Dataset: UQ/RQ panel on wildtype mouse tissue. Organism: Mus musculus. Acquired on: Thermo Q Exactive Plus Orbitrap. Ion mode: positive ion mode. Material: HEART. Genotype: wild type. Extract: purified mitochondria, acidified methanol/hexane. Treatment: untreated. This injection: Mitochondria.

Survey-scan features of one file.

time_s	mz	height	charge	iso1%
14	812.600	1.1e5	-	-
25	684.257	1.4e6	-	-
25	671.201	6.0e5	1	27
25	689.211	5.0e5	1	28
25	686.273	1.0e5	-	-
25	666.246	1.2e6	1	29
25	698.272	4.8e5	-	-
25	901.210	1.2e5	1	42
26	871.251	1.6e5	1	43
26	869.273	1.0e5	1	35
26	739.158	6.2e5	1	29
26	864.319	4.4e5	1	37
26	723.192	4.1e5	1	28
26	769.192	2.4e5	1	31
26	729.208	1.3e5	-	-
26	759.153	1.1e5	-	-
26	707.220	5.3e5	1	30
26	709.198	4.9e5	1	36
26	785.239	1.3e5	-	-
26	622.168	2.4e5	2	48
26	614.180	2.4e5	2	47
26	753.174	9.2e4	1	31
26	793.230	1.3e5	2	56
26	605.177	1.2e5	-	-
26	784.225	9.4e4	-	-
26	704.713	3.1e5	1	15
27	704.220	4.7e5	-	-
27	883.260	3.3e5	2	66
27	875.270	2.8e5	1	34
27	711.213	2.3e5	-	-
27	696.224	1.4e5	2	52
27	613.163	1.2e5	2	50
27	885.261	1.2e5	1	32
27	890.268	1.2e5	1	62
27	621.188	1.2e5	2	52
27	629.177	1.2e5	2	53
27	882.275	9.3e4	2	78
27	712.200	6.5e5	2	57
27	875.761	2.0e5	1	21
27	705.201	1.6e5	-	-
27	681.226	9.4e4	-	-
27	846.308	3.4e5	1	41
27	878.336	2.0e5	1	38
27	699.271	1.5e5	-	-
27	702.267	3.1e6	1	28
27	685.254	5.5e5	1	29
27	884.755	1.2e5	-	-
27	874.258	9.2e4	-	-
28	790.563	3.9e5	-	-
28	786.600	4.1e6	1	47
28	758.570	2.1e6	1	47
28	788.619	1.5e6	1	41
28	784.586	1.1e6	1	49
28	815.702	3.3e5	-	-
28	814.671	2.0e5	-	-
28	842.673	1.4e5	1	56
28	760.584	2.5e6	1	44
28	810.600	2.2e6	1	49
28	812.621	9.9e5	-	-
28	716.283	9.7e5	1	29
28	734.569	9.7e5	1	46
28	900.741	7.5e5	1	57
28	816.648	6.2e5	1	50
28	782.570	4.2e5	1	47
28	834.600	2.5e5	1	52
28	926.757	2.5e5	1	58
28	772.586	1.4e5	1	47
28	774.602	1.1e5	1	39
28	800.613	1.0e5	-	-
28	838.653	9.4e4	1	60
29	874.734	1.7e5	-	-
29	860.324	9.5e4	-	-
29	649.211	3.5e5	1	27
29	808.583	2.5e5	-	-
29	828.297	2.1e5	1	41
29	730.301	1.9e5	1	29
29	658.256	1.1e5	1	31
29	719.204	2.3e5	2	67
29	721.240	1.4e5	-	-
29	668.145	1.3e5	1	36
29	600.231	1.8e6	1	51
29	704.204	2.9e5	-	-
29	711.717	1.2e5	-	-
29	735.256	2.3e5	-	-
29	762.290	1.3e5	-	-
30	676.186	1.7e6	-	-
30	660.214	8.6e5	-	-
30	809.588	1.2e5	-	-
30	644.249	7.8e5	1	32
30	839.254	5.8e5	1	37
30	779.274	5.5e5	1	32
30	856.228	4.7e5	-	-
30	790.545	4.2e5	-	-
30	679.193	3.8e5	-	-
30	622.269	3.3e5	-	-
30	633.184	1.6e5	-	-
30	680.186	1.3e5	-	-
30	617.220	5.9e6	1	27
30	693.176	4.6e6	1	32
30	603.204	3.0e6	1	24
30	823.289	6.8e5	1	49
30	882.349	4.0e5	-	-
30	765.257	3.5e5	1	35
30	691.180	3.3e5	-	-
30	658.234	2.4e5	-	-
30	636.222	2.3e5	-	-
30	747.249	2.0e5	-	-
30	659.230	1.9e5	2	42
30	963.362	1.8e5	-	-
30	725.264	1.5e5	-	-
30	681.218	1.5e5	1	47
30	760.304	1.4e5	-	-
30	720.295	3.1e6	-	-
30	661.238	2.7e6	1	29
30	801.309	2.3e6	1	36
30	899.336	2.0e6	1	45
30	722.295	5.9e5	1	27
30	743.276	4.4e5	1	35
30	696.754	3.4e5	1	39
30	606.735	3.4e5	2	99
30	931.268	3.3e5	1	47
30	674.246	3.1e5	2	63
30	752.233	3.1e5	-	-
30	688.269	1.7e5	-	-
30	777.782	1.3e5	2	104
30	629.717	1.1e5	2	68
30	737.284	1.6e7	1	32
30	615.227	1.8e6	2	52
30	753.251	1.3e6	1	35
30	815.303	6.5e5	2	69
30	958.392	6.0e5	1	51
30	696.269	4.0e5	-	-
30	816.301	4.0e5	-	-
30	667.237	3.5e5	2	46
30	726.785	2.6e5	-	-
30	725.783	2.5e5	-	-
30	934.356	2.1e5	2	75
30	896.332	1.9e5	2	72
30	683.225	1.9e5	-	-
30	807.316	1.8e5	1	67
30	816.806	1.8e5	-	-
30	842.304	1.4e5	-	-
30	935.362	1.4e5	-	-
30	810.318	1.3e5	2	67
30	940.369	1.3e5	-	-
30	737.010	1.2e5	2	75
30	871.327	1.2e5	2	53
30	774.202	1.1e5	-	-
30	737.558	1.1e5	-	-
30	981.870	1.1e5	2	111
30	952.354	1.1e5	-	-
30	612.267	9.6e4	-	-
30	639.257	1.8e7	1	28
30	698.315	5.5e5	1	32
30	855.327	2.8e5	-	-
30	979.380	2.7e5	-	-
30	981.371	2.3e5	1	51
30	704.242	1.6e5	2	59
30	929.366	1.6e5	2	96
30	990.371	1.3e5	2	73
30	992.356	1.2e5	1	71
30	639.035	1.1e5	-	-
30	639.479	1.1e5	-	-
30	877.355	4.9e6	1	40
30	843.280	6.1e5	1	37
30	819.319	5.6e5	1	44
30	967.386	4.3e5	2	83
30	972.373	3.0e5	-	-
30	936.412	2.4e5	1	53
30	996.403	2.3e5	2	81
31	915.380	1.0e6	2	77
31	938.374	4.5e5	2	66
31	796.328	3.0e5	2	61
31	848.341	2.7e5	2	71
31	819.823	2.0e5	2	124
31	939.864	1.6e5	-	-
31	919.315	1.1e5	-	-
31	744.262	9.7e4	-	-
31	742.765	2.6e5	-	-
31	888.359	2.1e5	-	-
31	715.097	2.0e5	-	-
31	893.376	1.2e5	-	-
31	714.966	1.1e5	-	-
31	945.884	9.5e4	1	39
31	715.303	4.5e7	1	31
31	953.401	2.0e7	1	49
31	953.902	4.1e6	1	54
31	735.775	4.9e5	-	-
31	715.564	3.2e5	1	28
31	767.313	2.4e5	2	75
31	618.733	1.4e5	1	29
31	834.352	3.0e6	2	76
31	886.360	1.1e6	2	72
31	715.511	3.1e5	-	-
31	608.741	1.5e5	-	-
31	988.736	1.0e5	-	-
31	734.276	2.1e6	2	64
31	623.213	8.9e5	2	45
31	853.326	6.6e5	2	68
31	964.389	6.5e5	2	79
